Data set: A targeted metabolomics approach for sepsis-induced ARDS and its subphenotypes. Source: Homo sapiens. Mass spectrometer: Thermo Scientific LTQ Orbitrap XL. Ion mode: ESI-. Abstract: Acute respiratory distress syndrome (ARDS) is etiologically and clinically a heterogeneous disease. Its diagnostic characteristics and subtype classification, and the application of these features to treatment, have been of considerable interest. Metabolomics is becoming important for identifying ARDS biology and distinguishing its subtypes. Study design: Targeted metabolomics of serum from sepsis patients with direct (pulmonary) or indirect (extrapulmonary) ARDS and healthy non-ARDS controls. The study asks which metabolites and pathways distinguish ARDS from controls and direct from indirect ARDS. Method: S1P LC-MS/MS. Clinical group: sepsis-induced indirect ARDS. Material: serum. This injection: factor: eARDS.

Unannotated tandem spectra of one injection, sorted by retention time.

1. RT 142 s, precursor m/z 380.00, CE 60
masses = [66.05, 77.08, 77.09, 77.10, 86.25, 93.27, 93.28, 93.30, 96.88, 100.00, 101.19, 101.22, 105.56, 105.58, 115.12, 115.14, 115.16, 115.18, 115.20, 145.73, 145.75, 145.78, 174.96, 190.37, 242.94, 244.96, 373.12]
heights = [4, 6, 8, 6, 5, 7, 9, 5, 5, 5, 6, 4, 5, 11, 5, 8, 12, 7, 5, 6, 11, 5, 100, 5, 5, 5, 6]

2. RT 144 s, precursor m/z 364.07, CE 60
masses = [66.05, 77.09, 77.09, 77.10, 92.93, 93.27, 93.28, 93.29, 100.00, 101.22, 105.57, 105.58, 108.03, 115.14, 115.15, 115.16, 115.18, 145.74, 145.75, 145.77, 158.98, 164.93, 166.92, 213.05, 307.12, 318.03, 364.07]
heights = [14, 17, 14, 16, 20, 18, 15, 15, 13, 14, 18, 18, 13, 16, 25, 21, 16, 22, 20, 14, 50, 50, 18, 37, 16, 25, 100]

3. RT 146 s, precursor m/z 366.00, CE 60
masses = [66.05, 77.09, 86.24, 92.93, 93.27, 96.96, 100.00, 102.96, 105.57, 115.13, 115.15, 115.15, 115.17, 145.74, 145.74, 166.92, 213.05, 214.00, 307.12, 318.03, 349.05, 349.13, 364.07]
heights = [7, 7, 6, 9, 8, 21, 6, 7, 13, 8, 12, 10, 6, 12, 9, 7, 35, 9, 8, 30, 8, 7, 100]

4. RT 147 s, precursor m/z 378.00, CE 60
masses = [66.05, 77.08, 77.10, 93.27, 93.28, 93.28, 100.00, 101.18, 101.20, 101.21, 104.95, 105.57, 115.13, 115.14, 115.15, 115.16, 115.17, 145.74, 145.75, 145.77, 168.99, 174.96, 373.09, 376.25]
heights = [6, 7, 7, 7, 6, 6, 5, 6, 5, 5, 5, 8, 7, 6, 11, 6, 7, 9, 7, 5, 9, 100, 5, 80]

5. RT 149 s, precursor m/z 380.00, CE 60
masses = [66.05, 77.07, 93.26, 100.00, 101.18, 105.57, 108.03, 115.15, 115.17, 145.74, 174.96, 242.94, 244.96, 373.09]
heights = [4, 4, 5, 4, 4, 6, 4, 7, 5, 8, 100, 4, 4, 5]

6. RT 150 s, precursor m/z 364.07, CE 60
masses = [66.05, 77.07, 77.09, 92.93, 93.27, 100.00, 101.18, 102.96, 105.56, 115.13, 115.14, 115.15, 115.16, 115.17, 145.71, 145.74, 145.74, 158.98, 164.93, 166.92, 213.05, 307.12, 318.03, 349.05, 362.20, 364.07]
heights = [7, 7, 8, 6, 9, 6, 7, 6, 10, 8, 7, 12, 8, 6, 6, 12, 8, 25, 17, 10, 31, 6, 21, 7, 13, 100]

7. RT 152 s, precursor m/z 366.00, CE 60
masses = [66.05, 77.07, 77.09, 77.10, 92.93, 93.26, 93.27, 93.29, 96.96, 101.18, 101.21, 102.96, 105.57, 108.03, 115.13, 115.15, 115.17, 115.19, 145.71, 145.73, 145.76, 190.35, 213.05, 307.12, 318.03, 364.07]
heights = [18, 21, 24, 19, 15, 21, 26, 18, 54, 19, 18, 15, 31, 15, 26, 34, 23, 17, 19, 34, 19, 16, 36, 24, 32, 100]

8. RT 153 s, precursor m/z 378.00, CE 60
masses = [66.05, 77.07, 77.08, 77.10, 93.28, 93.29, 97.44, 100.00, 101.18, 104.95, 105.55, 105.57, 108.03, 115.13, 115.15, 115.17, 115.17, 145.71, 145.74, 145.77, 146.96, 168.99, 174.96, 373.09, 376.25]
heights = [5, 5, 6, 5, 5, 5, 4, 5, 4, 4, 5, 7, 4, 7, 10, 5, 7, 5, 10, 5, 5, 7, 100, 6, 98]

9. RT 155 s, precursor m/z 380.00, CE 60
masses = [66.05, 77.08, 77.09, 93.26, 93.27, 93.29, 101.21, 105.57, 108.03, 115.13, 115.15, 145.72, 145.74, 146.96, 174.96, 242.94, 373.09]
heights = [4, 4, 4, 4, 5, 4, 4, 7, 4, 5, 7, 4, 7, 4, 100, 5, 6]

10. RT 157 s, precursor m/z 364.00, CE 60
masses = [66.05, 77.08, 77.09, 92.93, 93.26, 93.28, 100.00, 101.19, 101.21, 105.56, 105.57, 105.58, 108.03, 115.13, 115.14, 115.15, 115.16, 115.16, 145.72, 145.74, 145.74, 145.75, 158.98, 164.93, 166.92, 190.36, 307.12, 362.20]
heights = [28, 21, 28, 19, 26, 36, 21, 23, 22, 23, 32, 26, 21, 30, 24, 23, 37, 38, 25, 22, 35, 34, 100, 64, 28, 21, 25, 46]

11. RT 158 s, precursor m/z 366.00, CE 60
masses = [66.05, 77.07, 77.09, 77.10, 86.24, 92.93, 93.26, 93.27, 93.29, 96.96, 97.44, 101.19, 101.22, 105.55, 105.57, 105.59, 108.03, 115.11, 115.13, 115.15, 115.18, 145.74, 145.77, 190.35, 307.12]
heights = [21, 24, 28, 21, 17, 20, 23, 30, 20, 100, 16, 21, 19, 20, 40, 17, 16, 17, 27, 44, 27, 44, 22, 20, 26]

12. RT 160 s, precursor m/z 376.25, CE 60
masses = [66.05, 77.08, 93.27, 100.00, 101.18, 105.57, 115.15, 145.74, 168.99, 174.96, 373.09, 376.25]
heights = [5, 5, 5, 4, 4, 6, 7, 6, 7, 68, 5, 100]
